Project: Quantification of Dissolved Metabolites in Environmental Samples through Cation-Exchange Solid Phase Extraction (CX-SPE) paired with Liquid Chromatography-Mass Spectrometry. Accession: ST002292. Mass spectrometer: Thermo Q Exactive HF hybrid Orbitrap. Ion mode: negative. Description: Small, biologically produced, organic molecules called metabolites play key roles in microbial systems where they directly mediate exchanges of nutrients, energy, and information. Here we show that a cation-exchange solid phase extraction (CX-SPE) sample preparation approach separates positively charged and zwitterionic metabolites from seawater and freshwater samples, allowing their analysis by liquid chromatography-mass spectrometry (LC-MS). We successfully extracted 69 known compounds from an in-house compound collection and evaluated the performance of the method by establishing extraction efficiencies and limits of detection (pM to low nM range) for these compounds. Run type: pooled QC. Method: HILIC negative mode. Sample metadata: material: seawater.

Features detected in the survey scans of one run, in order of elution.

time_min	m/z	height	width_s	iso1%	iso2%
2.90	147.019	4.5e4	112	-	-
2.90	97.947	4.2e4	9	-	-
2.90	127.003	4.1e4	19	-	-
2.90	185.154	4.0e4	39	-	-
2.90	107.933	3.9e4	10	-	-
2.91	338.993	3.3e5	6	-	-
2.91	203.869	1.8e5	7	-	-
2.91	140.962	1.8e5	8	-	-
2.91	348.870	1.1e5	12	-	-
2.91	122.962	9.5e4	10	-	-
2.91	130.930	9.4e4	7	-	-
2.91	528.006	8.7e4	9	-	-
2.91	61.998	8.5e4	48	-	-
2.91	227.586	5.9e4	11	-	-
2.91	527.982	4.8e4	12	-	-
2.91	228.205	4.7e4	28	-	-
2.91	91.039	3.9e4	31	-	-
2.93	302.922	3.2e5	7	-	-
2.93	134.072	1.8e5	7	-	-
2.93	104.025	9.7e4	12	-	-
2.93	61.027	7.7e4	26	-	-
2.93	158.072	7.5e4	16	-	-
2.93	123.950	7.0e4	9	-	-
2.93	105.935	6.7e4	12	-	-
2.93	61.009	6.5e4	19	-	-
2.93	139.538	6.0e4	7	-	-
2.93	140.394	5.2e4	8	-	-
2.93	198.954	4.7e4	66	-	-
2.93	148.113	4.6e4	105	-	-
2.94	201.023	1.8e5	11	-	-
2.94	81.952	1.7e5	9	-	-
2.94	167.053	1.1e5	4	-	-
2.94	61.036	9.7e4	34	-	-
2.94	313.932	6.0e4	11	-	-
2.94	173.829	5.8e4	7	-	-
2.96	272.019	1.7e5	159	-	-
2.96	104.993	1.1e5	7	-	-
2.96	224.944	8.0e4	12	-	-
2.99	166.014	4.3e4	6	-	-
3.02	110.939	3.9e4	33	-	-
